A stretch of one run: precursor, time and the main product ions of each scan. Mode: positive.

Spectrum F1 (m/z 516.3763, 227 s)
135.0809 (3), 159.1218 (2), 171.1496 (54), 172.1533 (5), 199.1450 (100), 200.1484 (11), 201.1611 (15), 202.1644 (2), 203.1113 (2), 203.1462 (3), 217.1590 (2), 253.1962 (3), 298.2120 (13), 299.2182 (3), 300.2246 (4), 369.2885 (3), 397.2794 (3)

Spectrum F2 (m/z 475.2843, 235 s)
131.0839 (9), 149.0957 (8), 173.0978 (11), 187.1105 (11), 201.0863 (7), 209.1281 (7), 219.1366 (7), 231.1340 (7), 241.1235 (8), 253.1553 (9), 263.1411 (8), 275.1095 (82), 276.1146 (16), 304.1761 (8), 439.2673 (20), 457.2777 (54), 458.2795 (29), 475.2865 (100)

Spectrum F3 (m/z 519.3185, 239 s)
107.0872 (19), 143.0880 (17), 159.1150 (21), 173.1344 (22), 175.1078 (22), 187.1115 (25), 187.1467 (21), 199.1154 (15), 201.1286 (24), 203.1431 (21), 217.1580 (15), 239.1409 (16), 319.1344 (100), 481.3000 (15), 485.3061 (18), 485.3427 (16), 501.3074 (48), 517.2809 (23)

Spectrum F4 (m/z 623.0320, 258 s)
269.9383 (5), 289.9431 (6), 331.9546 (12), 351.9606 (7), 353.9580 (5), 373.9664 (5), 393.9705 (19), 413.9787 (12), 415.9748 (14), 455.9885 (19), 457.9852 (7), 475.9940 (22), 477.9903 (40), 478.9880 (5), 540.0068 (100), 541.0121 (10), 558.0178 (31), 623.0327 (88)

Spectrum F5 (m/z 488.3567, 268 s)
105.0711 (10), 109.1035 (8), 121.0997 (12), 133.1031 (8), 136.0765 (8), 145.0998 (11), 147.1172 (10), 159.1144 (12), 161.1318 (10), 165.0941 (8), 173.0952 (12), 173.1314 (14), 175.1426 (10), 187.1098 (8), 201.1310 (11), 215.1481 (8), 221.1549 (10), 488.3567 (100)

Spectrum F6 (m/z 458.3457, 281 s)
107.0839 (11), 109.1025 (12), 121.1036 (11), 123.0828 (15), 133.1020 (9), 135.0795 (10), 149.0943 (10), 157.1034 (10), 159.0797 (11), 159.1143 (10), 163.1147 (11), 173.0963 (12), 183.1194 (13), 236.1486 (11), 239.1395 (11), 289.1831 (9), 456.2447 (10), 458.3463 (100)

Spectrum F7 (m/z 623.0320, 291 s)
269.9373 (7), 289.9447 (6), 290.9253 (4), 291.9371 (5), 331.9537 (13), 351.9594 (11), 353.9576 (5), 393.9691 (23), 413.9746 (16), 415.9730 (15), 455.9862 (22), 457.9840 (5), 475.9936 (24), 477.9879 (41), 540.0059 (100), 541.0072 (15), 558.0152 (31), 623.0312 (86)

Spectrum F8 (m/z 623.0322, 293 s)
287.9472 (6), 289.9439 (5), 291.9392 (6), 331.9542 (12), 351.9588 (7), 353.9567 (6), 373.9672 (5), 393.9722 (23), 413.9774 (15), 415.9717 (13), 455.9887 (19), 457.9841 (8), 475.9941 (23), 477.9887 (36), 540.0067 (100), 541.0089 (12), 558.0157 (34), 623.0318 (88)

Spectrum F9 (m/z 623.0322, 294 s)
289.9444 (7), 290.9268 (6), 331.9539 (12), 351.9604 (12), 353.9571 (5), 391.9726 (5), 393.9696 (25), 413.9777 (15), 415.9706 (14), 455.9885 (22), 457.9827 (6), 475.9936 (24), 477.9882 (36), 478.9873 (5), 540.0068 (100), 541.0076 (14), 558.0181 (34), 623.0330 (94)

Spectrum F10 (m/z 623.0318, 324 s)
289.9451 (7), 331.9561 (12), 333.9506 (6), 351.9608 (10), 353.9580 (6), 393.9716 (26), 413.9767 (16), 415.9736 (15), 455.9874 (20), 457.9835 (7), 475.9956 (24), 477.9901 (38), 478.9868 (6), 540.0073 (100), 541.0101 (14), 558.0175 (36), 562.2632 (9), 623.0328 (85)

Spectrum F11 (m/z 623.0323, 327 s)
240.1751 (10), 289.9452 (7), 331.9530 (11), 333.9488 (5), 351.9603 (9), 393.9714 (21), 413.9772 (16), 415.9745 (14), 455.9874 (20), 457.9829 (7), 475.9943 (21), 477.9884 (38), 478.9914 (5), 540.0060 (100), 541.0075 (11), 558.0149 (35), 562.2614 (12), 623.0301 (89)

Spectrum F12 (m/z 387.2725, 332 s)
109.1033 (7), 135.0754 (12), 135.1224 (7), 146.1104 (7), 147.1212 (9), 171.0837 (6), 171.1118 (7), 177.0931 (6), 178.0889 (8), 199.1514 (8), 201.1665 (11), 202.1788 (9), 213.1687 (6), 245.1546 (9), 259.1681 (6), 275.1209 (6), 367.2767 (6), 387.2730 (100)

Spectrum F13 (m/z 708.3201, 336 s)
117.0683 (6), 183.1157 (12), 184.0712 (10), 184.1284 (6), 266.1886 (75), 267.1917 (13), 326.2164 (8), 337.1018 (11), 348.1955 (8), 408.2145 (14), 468.2389 (9), 528.2650 (10), 588.2735 (32), 589.2804 (10), 590.2906 (7), 648.2964 (54), 649.3047 (16), 708.3213 (100)

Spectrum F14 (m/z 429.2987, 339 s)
159.1182 (8), 161.1302 (7), 173.0971 (76), 174.0990 (13), 189.1254 (6), 191.1067 (100), 192.1098 (14), 213.1275 (14), 215.1385 (7), 225.1301 (7), 227.1429 (11), 267.1730 (8), 269.1862 (7), 295.2039 (7), 379.2609 (25), 380.2655 (8), 397.2778 (12), 429.2927 (8)

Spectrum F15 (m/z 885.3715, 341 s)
95.0504 (8), 105.0695 (10), 108.0908 (9), 184.0750 (11), 191.1763 (8), 195.1150 (14), 216.1457 (9), 260.1349 (8), 323.2004 (38), 335.1819 (12), 429.0983 (9), 497.3040 (8), 585.2639 (12), 705.3018 (10), 765.3290 (22), 825.3458 (37), 826.3574 (15), 885.3709 (100)

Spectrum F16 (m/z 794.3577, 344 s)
184.0696 (3), 195.1159 (5), 209.1330 (5), 210.1443 (6), 292.2072 (27), 293.2060 (12), 352.2248 (15), 494.2424 (4), 554.2637 (8), 555.2678 (5), 614.2997 (8), 615.2883 (6), 674.3154 (19), 675.3054 (4), 734.3334 (54), 735.3404 (25), 736.3377 (5), 794.3568 (100)

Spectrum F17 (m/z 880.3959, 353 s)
155.0912 (10), 184.0743 (30), 195.1130 (14), 233.1404 (9), 247.1637 (9), 299.1257 (10), 318.2245 (18), 325.2730 (9), 378.2385 (11), 437.1800 (11), 581.3242 (10), 640.3058 (13), 700.3289 (10), 760.3539 (24), 820.3704 (47), 821.3740 (16), 877.4556 (13), 880.3922 (100)

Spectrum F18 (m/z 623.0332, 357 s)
289.9443 (8), 290.9268 (5), 291.9382 (5), 331.9552 (11), 351.9604 (8), 353.9543 (5), 373.9649 (6), 393.9695 (20), 413.9758 (15), 415.9729 (15), 455.9873 (21), 457.9834 (6), 475.9919 (22), 477.9890 (40), 540.0054 (94), 541.0080 (10), 558.0173 (35), 623.0322 (100)

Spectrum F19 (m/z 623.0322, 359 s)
289.9432 (5), 290.9306 (5), 331.9563 (11), 351.9622 (10), 353.9572 (5), 393.9697 (25), 411.9779 (4), 413.9762 (14), 415.9706 (16), 455.9879 (20), 457.9814 (6), 475.9948 (24), 477.9895 (45), 478.9899 (4), 540.0058 (100), 541.0084 (15), 558.0165 (33), 623.0318 (91)

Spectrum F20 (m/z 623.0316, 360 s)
125.9920 (5), 289.9435 (7), 329.9592 (6), 331.9544 (13), 351.9591 (8), 353.9564 (7), 393.9708 (27), 395.9677 (5), 413.9782 (17), 415.9731 (16), 455.9879 (22), 457.9823 (6), 475.9941 (23), 477.9894 (43), 540.0067 (100), 541.0081 (14), 558.0181 (33), 623.0328 (86)

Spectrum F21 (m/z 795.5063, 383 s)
97.0298 (1), 103.0386 (1), 104.0424 (1), 149.1305 (1), 166.1280 (1), 171.1192 (1), 177.0907 (1), 178.1011 (1), 300.2862 (1), 309.2598 (1), 311.2160 (1), 355.2303 (1), 538.5243 (2), 627.3229 (1), 729.4612 (1), 737.4998 (2), 793.4832 (1), 795.5068 (100)

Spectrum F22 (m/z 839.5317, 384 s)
103.0360 (1), 107.0858 (2), 121.1027 (1), 123.0809 (1), 123.1194 (1), 126.1026 (1), 165.1202 (1), 177.1139 (1), 184.0724 (1), 222.1167 (1), 350.2804 (1), 355.2505 (1), 671.3479 (1), 774.4669 (1), 781.5273 (2), 836.5839 (1), 837.5475 (1), 839.5328 (100)

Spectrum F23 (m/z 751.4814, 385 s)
103.0338 (1), 149.0974 (1), 149.1360 (1), 157.1019 (1), 178.1151 (1), 181.0927 (1), 421.2694 (1), 583.2859 (2), 685.3987 (1), 693.4739 (2), 694.4800 (1), 751.4805 (100)

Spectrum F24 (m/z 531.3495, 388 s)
302.1363 (1), 305.1573 (7), 306.1516 (2), 363.1630 (43), 364.1676 (7), 473.3444 (9), 474.3475 (3), 489.2874 (1), 491.3096 (1), 529.3425 (1), 531.3499 (100)

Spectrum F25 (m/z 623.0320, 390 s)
287.9464 (6), 289.9453 (7), 331.9544 (16), 351.9597 (7), 352.9436 (5), 353.9570 (8), 393.9716 (26), 395.9686 (5), 413.9772 (17), 415.9727 (14), 455.9899 (23), 457.9827 (6), 475.9948 (28), 477.9890 (39), 540.0071 (100), 541.0098 (11), 558.0178 (34), 623.0340 (93)

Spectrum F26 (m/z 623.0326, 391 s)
125.9896 (5), 287.9486 (6), 289.9428 (8), 331.9559 (13), 351.9604 (12), 373.9644 (5), 393.9723 (25), 413.9799 (14), 415.9717 (13), 455.9890 (21), 457.9848 (7), 475.9929 (26), 477.9898 (40), 478.9901 (7), 540.0056 (100), 541.0092 (12), 558.0155 (34), 623.0331 (93)

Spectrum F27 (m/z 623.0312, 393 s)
269.9376 (5), 289.9425 (8), 291.9367 (6), 331.9531 (13), 351.9598 (13), 393.9708 (25), 395.9664 (7), 413.9774 (15), 415.9702 (15), 455.9882 (21), 457.9856 (6), 475.9928 (29), 477.9877 (42), 478.9867 (5), 540.0048 (100), 541.0098 (14), 558.0145 (39), 623.0312 (72)

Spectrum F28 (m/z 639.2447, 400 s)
490.1974 (10), 501.2213 (12), 545.2015 (12), 551.2217 (10), 561.2170 (17), 562.2153 (27), 563.2448 (12), 577.2942 (13), 579.2144 (11), 580.2164 (13), 589.2042 (31), 590.2097 (15), 607.2281 (13), 608.2649 (11), 621.2354 (43), 622.2451 (19), 637.3182 (13), 639.2383 (100)

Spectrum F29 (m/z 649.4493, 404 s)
108.0556 (7), 135.1169 (8), 143.0831 (10), 179.1044 (7), 184.0728 (15), 185.0980 (8), 209.0759 (8), 217.1246 (9), 252.1282 (12), 253.0983 (8), 254.0051 (8), 299.0973 (7), 372.1179 (7), 451.2443 (10), 575.2097 (7), 647.3510 (12), 647.4295 (10), 649.4482 (100)

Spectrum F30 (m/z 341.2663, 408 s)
105.0676 (3), 107.0934 (5), 110.9901 (2), 117.0712 (3), 131.0827 (3), 134.0924 (3), 139.0730 (3), 149.0902 (2), 151.1459 (3), 198.1243 (2), 209.1365 (2), 231.1218 (4), 305.2769 (2), 327.2794 (3), 341.2663 (100)

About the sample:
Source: Atta texana
MS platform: maXis
Run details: setting: trash location TM; method: C18 reversed phase LC, maXis Q-TOF, ESI positive; material: ant trash material; extract: dichloromethane-methanol (2:1)
Dataset: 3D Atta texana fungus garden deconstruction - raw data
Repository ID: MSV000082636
